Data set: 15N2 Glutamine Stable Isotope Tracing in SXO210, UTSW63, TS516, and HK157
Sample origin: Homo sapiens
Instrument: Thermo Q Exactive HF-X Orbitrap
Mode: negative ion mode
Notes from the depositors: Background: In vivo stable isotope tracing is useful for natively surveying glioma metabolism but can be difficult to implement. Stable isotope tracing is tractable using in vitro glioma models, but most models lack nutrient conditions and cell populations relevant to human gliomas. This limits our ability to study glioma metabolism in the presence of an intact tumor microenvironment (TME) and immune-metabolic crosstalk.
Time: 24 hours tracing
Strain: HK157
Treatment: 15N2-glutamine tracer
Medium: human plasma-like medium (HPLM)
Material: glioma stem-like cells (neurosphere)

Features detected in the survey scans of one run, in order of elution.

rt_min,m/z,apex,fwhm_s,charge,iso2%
8.20,245.078,2.1e5,7,-,-
8.20,305.974,1.3e5,8,-,-
8.20,142.930,4.8e4,8,-,-
8.22,174.088,7.2e5,8,1,-
8.22,131.082,5.4e5,9,-,-
8.22,185.082,4.7e4,31,-,-
8.22,204.070,3.9e4,14,-,-
8.22,232.020,3.7e4,9,-,-
8.24,147.075,2.8e5,9,-,-
8.24,497.093,1.7e5,7,-,-
8.24,535.049,1.5e5,7,1,-
8.24,320.011,1.0e5,9,-,-
8.24,159.066,8.3e4,16,-,-
8.24,128.062,7.9e4,8,-,-
8.24,225.018,5.9e4,8,-,-
8.24,119.031,3.8e4,30,-,-
8.25,181.015,1.9e5,29,-,-
8.25,224.852,1.5e5,9,-,-
8.25,143.071,1.5e5,45,-,-
8.25,519.075,1.4e5,7,-,-
8.25,513.067,1.1e5,8,-,-
8.25,102.037,9.9e4,7,-,-
8.25,327.997,8.9e4,9,-,-
8.25,498.090,8.7e4,5,-,-
8.25,214.009,7.9e4,34,-,-
8.25,281.978,6.6e4,10,-,-
8.25,240.062,6.5e4,8,-,-
8.25,193.035,5.9e4,7,-,-
8.25,209.029,5.9e4,26,-,-
8.25,139.007,5.7e4,51,-,-
8.25,87.020,5.7e4,9,-,-
8.25,551.023,5.2e4,8,-,-
8.25,109.041,4.4e4,36,-,-
8.25,252.016,3.4e4,14,-,-
8.27,375.018,6.9e5,8,1,8
8.27,331.055,6.2e5,6,-,-
8.27,338.060,5.0e5,6,-,-
8.27,376.015,4.6e5,6,1,-
8.27,354.034,4.5e5,7,-,-
8.27,184.001,3.6e5,10,-,-
8.27,360.042,3.4e5,6,-,-
8.27,204.004,3.1e5,8,-,-
8.27,250.019,2.0e5,7,-,-
8.27,369.010,1.7e5,6,-,-
8.27,321.037,1.3e5,7,-,-
8.27,85.029,1.2e5,7,-,-
8.27,545.050,1.2e5,5,-,-
8.27,205.001,1.1e5,8,-,-
8.27,102.075,1.1e5,7,-,-
8.27,102.037,1.0e5,6,-,-
8.27,544.053,9.6e4,6,-,-
8.27,251.016,7.9e4,6,-,-
8.27,219.978,7.2e4,8,-,-
8.27,149.994,7.2e4,17,-,-
8.27,157.062,6.6e4,16,-,-
8.27,172.042,5.8e4,7,-,-
8.27,300.892,5.1e4,13,-,-
8.27,115.921,5.0e4,25,-,-
8.27,159.031,4.7e4,24,-,-
8.27,101.042,4.1e4,101,-,-
8.27,226.983,3.7e4,8,-,-
8.29,359.045,5.6e5,7,1,13
8.29,332.052,3.5e5,6,1,-
8.29,390.992,2.8e5,8,-,-
8.29,391.989,2.2e5,7,-,-
8.29,228.049,1.8e5,9,-,-
8.29,224.851,1.6e5,9,-,-
8.29,184.998,1.4e5,9,-,-
8.29,370.008,1.1e5,7,-,-
8.29,206.001,9.9e4,9,-,-
8.29,384.834,7.5e4,21,-,-
8.29,406.966,7.5e4,5,-,-
8.29,560.027,7.2e4,5,-,-
8.29,582.010,7.1e4,6,-,-
8.29,244.022,6.4e4,8,-,-
8.29,243.957,5.8e4,7,-,-
8.29,257.934,5.5e4,6,-,-
8.29,99.020,4.6e4,23,-,-
8.29,297.153,4.4e4,29,-,-
8.29,249.023,3.9e4,6,-,-
8.29,208.020,3.8e4,13,-,-
8.29,187.061,3.5e4,11,-,-
8.31,250.031,3.5e5,10,-,-
8.31,266.005,2.6e5,12,-,-
8.31,146.050,1.7e5,8,-,-
8.31,231.023,1.5e5,10,-,-
8.31,100.040,1.3e5,8,-,-
8.31,251.028,1.2e5,10,-,-
8.31,267.002,9.3e4,8,-,-
8.31,339.199,4.2e4,30,-,-
8.31,142.004,3.7e4,15,-,-
8.33,213.005,5.5e5,57,-,-
8.33,334.125,1.9e5,9,-,-
8.33,241.960,1.7e5,10,-,-
8.33,225.986,1.4e5,10,-,-
8.33,164.979,6.5e4,21,-,-
8.33,170.012,4.6e4,12,-,-
8.33,175.061,4.5e4,16,-,-
8.33,290.023,4.5e4,11,-,-
8.33,157.050,4.4e4,16,-,-
8.35,128.010,1.4e5,14,-,-
8.35,301.065,1.4e5,7,-,-
8.35,302.062,1.1e5,6,-,-
8.35,116.071,5.3e4,19,-,-
8.35,341.109,4.7e4,17,-,-
8.35,142.929,4.7e4,21,-,-
8.35,117.055,4.0e4,7,-,-
8.35,176.983,3.5e4,26,-,-
8.35,202.072,3.5e4,7,-,-
8.37,160.061,3.6e5,7,-,-
8.37,182.043,7.3e4,5,-,-
8.39,132.034,6.8e4,7,-,-
8.41,89.037,6.0e5,7,-,-
8.41,287.049,5.5e5,6,-,-
8.41,115.003,4.6e5,8,-,-
8.41,132.058,4.3e5,7,-,-
8.41,251.989,2.6e5,7,-,-
8.41,114.019,1.9e5,10,-,-
8.41,155.009,1.4e5,8,-,-
8.41,189.988,1.4e5,6,-,-
8.41,217.007,1.0e5,6,-,-
8.41,227.944,9.6e4,7,-,-
8.41,237.012,8.1e4,7,-,-
8.41,132.037,7.9e4,5,-,-
8.41,214.033,7.7e4,7,-,-
8.41,303.023,7.6e4,6,-,-
8.41,331.013,7.5e4,5,-,-
8.41,132.021,6.5e4,8,-,-
8.41,276.007,5.5e4,6,-,-
8.41,144.030,4.9e4,15,-,-
8.41,185.154,4.8e4,9,-,-
8.41,362.961,4.8e4,6,-,-
8.41,170.983,4.5e4,7,-,-
8.41,318.018,4.2e4,5,-,-
8.41,190.986,3.5e4,6,-,-
8.43,154.012,6.0e5,7,-,-
8.43,288.046,3.3e5,6,-,-
8.43,236.015,2.7e5,7,-,-
8.43,169.986,1.5e5,7,-,-
8.43,176.010,8.1e4,64,-,-
8.43,211.971,7.7e4,8,-,-
8.43,267.963,7.1e4,6,-,-
8.43,309.031,6.9e4,6,-,-
8.43,252.986,6.6e4,7,-,-
8.43,325.005,6.3e4,5,-,-
8.43,305.996,5.9e4,17,-,-
8.43,291.981,5.3e4,7,-,-
8.43,395.930,5.0e4,7,-,-
8.43,428.026,4.6e4,9,-,-
8.43,116.025,3.6e4,16,-,-
8.43,191.986,3.5e4,6,-,-
8.45,132.998,1.0e5,7,-,-
8.45,429.058,8.9e4,7,-,-
8.45,272.883,5.3e4,27,-,-
8.45,115.016,4.9e4,7,-,-
8.45,119.037,4.8e4,14,-,-
8.45,380.905,4.3e4,13,-,-
8.45,430.055,4.1e4,7,-,-
8.47,135.031,4.7e4,15,-,-
8.47,384.893,3.6e4,14,-,-
8.47,229.998,3.4e4,10,-,-
8.47,222.936,3.4e4,13,-,-
8.49,351.012,6.6e5,9,1,-
8.49,156.991,6.3e5,5,-,-
8.49,181.015,1.5e5,173,-,-
8.49,170.046,7.5e4,15,-,-
8.49,260.918,4.5e4,22,-,-
8.49,333.971,3.8e4,18,-,-
8.49,118.051,3.3e4,16,-,-
8.51,366.986,3.0e5,11,1,9
8.51,291.083,2.6e5,8,-,-
8.51,173.957,1.8e5,27,-,-
8.51,218.067,1.1e5,7,-,-
8.51,220.887,8.1e4,25,-,-
8.51,286.916,5.9e4,13,-,-
8.51,280.103,5.3e4,7,-,-
8.51,292.891,4.8e4,18,-,-
8.51,229.083,4.6e4,8,-,-
8.51,488.982,4.4e4,6,-,-
8.51,339.927,3.8e4,20,-,-
8.51,195.906,3.5e4,27,-,-
8.52,448.989,1.4e5,8,-,-
8.52,433.015,1.4e5,9,-,-
8.52,286.912,1.3e5,19,-,-
8.52,346.993,1.2e5,11,-,-
8.52,209.934,9.7e4,20,-,-
8.52,173.045,7.3e4,15,-,-
8.52,333.023,5.4e4,13,-,-
8.52,288.909,4.7e4,14,-,-
8.52,233.924,4.6e4,21,-,-
8.52,155.947,4.5e4,19,-,-
8.54,210.931,3.9e5,21,-,-
8.54,116.972,2.5e5,21,-,-
8.54,232.924,2.4e5,20,-,-
8.54,232.979,1.8e5,22,-,-
8.54,336.898,1.7e5,19,1,16
8.54,215.067,1.7e5,9,-,-
8.54,340.924,1.5e5,20,1,-
8.54,174.954,1.2e5,22,-,-
8.54,179.014,1.2e5,52,-,-
